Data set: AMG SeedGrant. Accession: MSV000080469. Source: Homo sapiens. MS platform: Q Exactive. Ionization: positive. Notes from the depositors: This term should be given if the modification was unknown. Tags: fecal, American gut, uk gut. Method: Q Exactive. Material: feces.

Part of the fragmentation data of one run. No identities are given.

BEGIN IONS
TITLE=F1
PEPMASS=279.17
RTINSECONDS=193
86.097 45
120.081 100
132.102 4
138.033 5
160.045 8
166.086 8
182.059 8
204.072 6
233.165 5
279.170 23
END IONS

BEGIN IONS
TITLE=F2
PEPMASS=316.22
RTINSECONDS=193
84.081 1
86.097 47
116.071 2
132.102 13
157.133 100
185.128 76
186.076 1
203.139 3
245.186 8
316.224 4
END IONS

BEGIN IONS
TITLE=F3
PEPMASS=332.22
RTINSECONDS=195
84.081 2
86.097 17
87.056 3
128.107 1
132.102 6
173.128 100
201.123 63
219.134 2
245.186 3
332.220 4
END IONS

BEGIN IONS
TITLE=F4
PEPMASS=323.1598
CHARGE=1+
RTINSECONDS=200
124.076 10
136.076 3
164.070 37
182.081 100
323.159 2
END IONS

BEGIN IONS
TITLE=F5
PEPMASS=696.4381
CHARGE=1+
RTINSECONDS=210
87.045 16
89.060 100
131.070 8
133.086 94
175.096 6
177.112 37
221.138 8
635.384 6
679.411 43
696.437 37
END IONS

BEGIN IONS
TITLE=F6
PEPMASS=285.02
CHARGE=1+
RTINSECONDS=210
92.050 6
108.045 12
130.017 2
156.011 100
285.020 37
END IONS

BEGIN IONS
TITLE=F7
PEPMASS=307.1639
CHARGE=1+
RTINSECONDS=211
124.076 28
138.091 24
152.071 14
164.070 100
166.086 13
170.081 7
182.081 55
184.097 21
289.154 17
307.165 15
END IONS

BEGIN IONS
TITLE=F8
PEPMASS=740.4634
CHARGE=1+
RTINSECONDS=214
87.045 16
89.060 100
131.070 8
133.086 92
175.096 7
177.112 36
221.138 9
679.411 4
723.437 39
740.463 43
END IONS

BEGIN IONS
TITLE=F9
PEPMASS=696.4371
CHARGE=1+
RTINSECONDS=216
87.045 16
89.060 100
131.070 9
133.086 96
175.096 7
177.112 41
221.138 10
309.190 5
679.410 54
696.437 56
END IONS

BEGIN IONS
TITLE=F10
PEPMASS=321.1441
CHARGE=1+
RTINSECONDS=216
164.070 1
196.097 2
243.113 8
257.128 6
258.112 21
285.123 100
286.107 5
303.133 52
304.118 22
321.141 2
END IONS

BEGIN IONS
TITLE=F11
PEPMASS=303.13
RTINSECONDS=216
86.097 1
124.076 4
158.117 2
180.102 29
229.133 3
243.113 10
257.128 68
259.143 4
285.123 100
303.134 49
END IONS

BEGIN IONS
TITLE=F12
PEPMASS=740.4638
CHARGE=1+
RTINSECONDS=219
87.045 17
89.060 100
131.070 9
133.086 87
175.096 7
177.112 38
221.138 8
265.165 3
723.436 40
740.463 44
END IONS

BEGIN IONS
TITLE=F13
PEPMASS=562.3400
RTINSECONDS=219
87.045 100
89.060 23
131.070 6
133.086 24
175.096 2
177.112 9
219.123 8
221.138 2
545.316 21
562.343 21
END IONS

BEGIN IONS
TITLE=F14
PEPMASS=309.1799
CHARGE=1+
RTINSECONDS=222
83.086 14
86.097 4
96.045 3
117.055 4
126.091 92
138.091 3
166.086 68
184.097 65
291.170 100
309.181 36
END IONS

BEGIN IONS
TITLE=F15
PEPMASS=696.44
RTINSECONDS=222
81.034 10
83.050 6
87.045 18
89.060 100
131.071 7
133.086 97
177.112 38
221.138 9
679.411 48
696.439 41
END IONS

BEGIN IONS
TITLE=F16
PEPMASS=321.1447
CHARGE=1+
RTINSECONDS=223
138.091 1
229.133 2
257.128 47
258.112 23
259.144 4
285.123 15
286.107 6
303.134 70
304.118 100
321.142 2
END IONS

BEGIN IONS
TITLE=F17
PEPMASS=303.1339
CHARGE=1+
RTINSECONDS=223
124.076 2
137.060 2
180.102 13
229.133 5
243.113 2
257.128 100
259.144 7
285.123 18
303.134 53
END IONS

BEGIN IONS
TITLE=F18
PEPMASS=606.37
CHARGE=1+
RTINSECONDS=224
87.045 100
89.060 25
131.070 6
133.086 25
175.097 3
177.112 11
219.123 10
221.138 2
589.343 20
606.370 25
END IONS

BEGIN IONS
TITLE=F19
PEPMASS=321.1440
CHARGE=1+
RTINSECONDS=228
84.081 3
86.097 5
196.097 3
257.128 44
258.112 23
259.146 4
285.123 25
286.106 6
303.133 73
304.117 100
END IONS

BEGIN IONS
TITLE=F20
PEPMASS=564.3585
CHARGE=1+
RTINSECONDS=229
87.045 12
89.060 94
131.070 6
133.086 100
177.112 44
221.138 12
283.175 6
503.309 5
547.332 77
564.360 36
END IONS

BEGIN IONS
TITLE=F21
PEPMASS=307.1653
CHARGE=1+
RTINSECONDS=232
138.091 14
140.107 9
150.055 30
164.070 21
182.081 9
244.133 12
272.128 42
289.154 100
290.138 56
307.165 50
END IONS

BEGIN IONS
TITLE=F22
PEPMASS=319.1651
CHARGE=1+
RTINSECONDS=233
148.076 63
166.086 100
194.081 47
231.149 5
256.096 10
273.159 57
291.170 13
301.154 59
302.102 15
319.164 29
END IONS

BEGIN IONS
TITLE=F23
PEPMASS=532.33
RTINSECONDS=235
87.045 6
89.060 25
101.060 100
103.039 8
133.086 24
145.086 3
177.112 9
233.138 4
515.306 15
532.335 13
END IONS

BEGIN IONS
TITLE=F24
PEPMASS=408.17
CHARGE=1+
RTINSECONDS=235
86.097 4
89.060 4
137.060 25
219.065 25
285.112 5
327.122 42
337.106 10
345.133 13
355.117 95
373.128 100
END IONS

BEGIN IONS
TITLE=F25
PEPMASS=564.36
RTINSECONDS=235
87.044 13
89.060 100
131.070 4
133.086 88
177.112 40
221.138 8
283.175 5
503.304 5
547.332 67
564.364 29
END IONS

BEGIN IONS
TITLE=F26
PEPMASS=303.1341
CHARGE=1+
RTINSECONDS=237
86.097 2
124.076 7
180.102 50
229.134 4
243.113 5
257.128 100
259.144 6
285.123 47
285.181 3
303.134 54
END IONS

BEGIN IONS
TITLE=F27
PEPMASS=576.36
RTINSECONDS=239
87.045 7
89.060 30
101.060 100
103.039 10
133.086 28
145.086 4
177.112 11
233.138 6
559.332 16
576.362 19
END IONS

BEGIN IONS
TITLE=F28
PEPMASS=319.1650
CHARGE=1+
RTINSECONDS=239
124.076 3
148.076 66
166.086 100
194.081 54
231.149 4
259.144 3
273.159 59
291.170 12
301.154 59
319.165 27
END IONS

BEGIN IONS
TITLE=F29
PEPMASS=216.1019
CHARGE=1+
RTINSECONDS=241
84.081 3
91.055 20
117.070 3
156.081 11
170.096 6
172.076 5
173.083 10
174.091 11
198.091 10
216.102 100
END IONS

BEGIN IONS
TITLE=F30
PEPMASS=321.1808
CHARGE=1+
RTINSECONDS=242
126.091 28
150.091 48
168.102 100
178.086 60
196.097 39
275.175 62
293.186 23
303.170 90
304.117 42
321.180 59
END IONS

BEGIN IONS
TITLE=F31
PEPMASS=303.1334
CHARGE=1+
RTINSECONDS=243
124.076 12
150.091 15
178.086 12
180.102 100
215.128 18
243.112 9
257.100 11
257.128 77
285.123 92
303.134 51
END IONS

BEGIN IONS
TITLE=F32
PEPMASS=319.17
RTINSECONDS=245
148.076 63
166.086 100
194.081 48
194.118 10
256.096 28
273.159 61
284.091 12
291.170 15
301.154 59
302.102 50
END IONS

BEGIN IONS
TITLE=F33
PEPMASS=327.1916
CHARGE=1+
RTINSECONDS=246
86.097 7
89.060 17
114.055 3
133.086 15
168.102 100
177.112 5
182.118 53
281.186 22
291.195 5
327.192 20
END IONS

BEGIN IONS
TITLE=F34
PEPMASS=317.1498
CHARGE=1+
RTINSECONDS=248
152.071 9
192.102 16
194.117 9
229.134 69
255.148 8
257.128 37
271.144 53
289.154 100
299.139 77
317.150 74
END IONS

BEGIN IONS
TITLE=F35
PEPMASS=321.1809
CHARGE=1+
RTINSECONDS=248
126.092 30
150.091 52
168.102 100
178.086 60
196.097 41
215.127 28
275.175 59
303.170 80
304.118 44
321.180 60
END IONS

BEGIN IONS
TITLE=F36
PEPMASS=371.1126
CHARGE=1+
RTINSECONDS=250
89.060 19
133.086 16
177.112 6
203.070 7
311.091 14
325.110 3
353.098 2
353.138 4
356.090 2
371.112 100
END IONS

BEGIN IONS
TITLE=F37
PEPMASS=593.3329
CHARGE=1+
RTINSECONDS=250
271.143 1
301.153 1
325.153 1
343.165 15
344.173 41
345.171 2
468.249 13
469.257 8
593.332 100
END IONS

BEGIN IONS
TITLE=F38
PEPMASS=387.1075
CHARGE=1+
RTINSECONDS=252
193.049 79
201.054 39
219.065 23
265.086 25
293.080 30
307.096 41
323.091 27
325.107 80
326.079 16
351.086 100
END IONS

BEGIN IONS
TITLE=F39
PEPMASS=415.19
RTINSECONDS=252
89.060 14
124.076 1
133.086 14
177.112 4
206.081 2
290.102 100
291.110 3
292.117 15
415.186 15
END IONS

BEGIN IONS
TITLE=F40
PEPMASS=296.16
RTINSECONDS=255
89.060 5
96.081 4
110.060 7
124.076 100
125.084 79
126.092 9
133.086 3
266.152 4
287.159 3
296.162 44
END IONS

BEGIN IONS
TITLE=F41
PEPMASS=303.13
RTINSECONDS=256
124.076 6
180.102 43
212.106 1
229.134 4
243.113 12
257.128 80
259.143 5
267.195 2
285.123 100
303.134 53
END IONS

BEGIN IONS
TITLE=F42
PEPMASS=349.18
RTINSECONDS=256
89.061 2
126.091 3
166.086 3
192.101 3
243.113 4
257.128 40
259.144 4
285.123 64
303.134 100
349.182 45
END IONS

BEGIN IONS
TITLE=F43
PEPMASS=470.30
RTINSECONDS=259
89.060 10
133.086 8
215.128 94
259.154 11
303.180 11
345.144 100
347.206 5
435.258 31
453.269 13
470.298 8
END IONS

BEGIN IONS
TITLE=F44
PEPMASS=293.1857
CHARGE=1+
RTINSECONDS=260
108.081 10
126.091 4
150.091 8
168.102 100
233.164 1
275.174 8
275.201 2
293.185 22
END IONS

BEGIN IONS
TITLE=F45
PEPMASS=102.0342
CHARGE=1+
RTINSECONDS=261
79.018 100
84.045 4
88.024 63
97.029 4
END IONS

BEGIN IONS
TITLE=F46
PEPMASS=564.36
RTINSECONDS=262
87.045 12
89.060 100
131.070 6
133.086 98
175.096 5
177.112 35
221.138 13
283.173 6
503.306 5
547.333 60
END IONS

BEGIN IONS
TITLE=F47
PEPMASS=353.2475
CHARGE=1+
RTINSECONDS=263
81.070 12
95.086 2
131.086 2
145.101 2
157.101 10
159.117 2
197.132 3
211.148 3
273.185 2
353.247 100
END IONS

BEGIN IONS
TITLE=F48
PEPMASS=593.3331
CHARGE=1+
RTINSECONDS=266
89.060 1
133.086 1
180.101 1
301.155 1
343.165 16
344.173 41
345.171 2
468.249 13
469.257 8
593.332 100
END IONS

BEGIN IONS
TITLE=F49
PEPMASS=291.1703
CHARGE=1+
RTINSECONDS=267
81.070 1
84.081 1
86.097 1
119.086 1
166.086 100
255.176 2
273.159 1
273.185 10
291.168 4
END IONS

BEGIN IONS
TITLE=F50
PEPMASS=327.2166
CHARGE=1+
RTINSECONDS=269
89.060 87
121.101 33
133.086 85
173.060 35
174.063 47
203.127 25
211.133 27
273.185 49
291.195 100
309.206 77
END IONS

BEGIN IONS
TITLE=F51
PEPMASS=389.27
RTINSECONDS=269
192.102 7
197.132 6
243.138 7
307.242 15
317.226 7
325.252 12
335.237 29
353.247 100
371.258 86
389.269 27
END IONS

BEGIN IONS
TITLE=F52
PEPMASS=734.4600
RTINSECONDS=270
89.060 25
133.086 23
177.112 8
215.128 100
259.154 21
303.180 19
347.206 12
699.416 15
717.427 9
734.454 36
END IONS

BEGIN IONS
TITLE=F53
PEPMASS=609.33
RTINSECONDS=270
89.060 8
124.075 3
133.086 7
180.102 64
303.170 100
317.149 9
319.165 3
484.244 17
591.316 3
609.322 14
END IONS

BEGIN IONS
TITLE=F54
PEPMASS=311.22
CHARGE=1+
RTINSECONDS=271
95.086 10
109.102 8
121.101 9
133.101 9
194.081 11
239.180 8
257.189 18
275.200 100
293.211 98
311.221 14
END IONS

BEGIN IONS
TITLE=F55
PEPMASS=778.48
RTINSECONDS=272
89.059 23
133.086 23
177.112 10
215.128 100
259.154 23
303.180 20
347.206 12
391.232 6
743.467 14
761.479 8
END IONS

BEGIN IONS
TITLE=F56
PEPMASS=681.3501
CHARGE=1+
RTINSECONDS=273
192.102 94
266.102 59
291.170 38
301.154 74
303.170 34
317.186 57
327.170 30
389.170 100
391.185 38
556.265 27
END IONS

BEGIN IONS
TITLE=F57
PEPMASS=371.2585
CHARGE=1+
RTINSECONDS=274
89.060 11
133.086 10
177.112 4
197.132 4
255.158 4
311.201 3
325.252 3
335.237 9
353.247 57
371.259 100
END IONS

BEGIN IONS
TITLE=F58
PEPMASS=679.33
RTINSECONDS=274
192.102 93
204.102 25
291.170 49
301.154 70
317.186 54
327.170 32
343.165 30
389.170 100
492.249 25
554.249 24
END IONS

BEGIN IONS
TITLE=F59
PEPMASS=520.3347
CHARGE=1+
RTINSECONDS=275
84.081 5
87.045 10
89.060 87
131.071 5
133.086 100
177.112 39
221.138 10
389.288 8
459.280 6
503.306 85
END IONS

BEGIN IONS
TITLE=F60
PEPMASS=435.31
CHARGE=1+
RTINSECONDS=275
144.044 23
145.048 12
161.132 14
255.174 13
345.258 11
363.268 30
381.279 59
399.289 100
417.300 46
435.314 17
END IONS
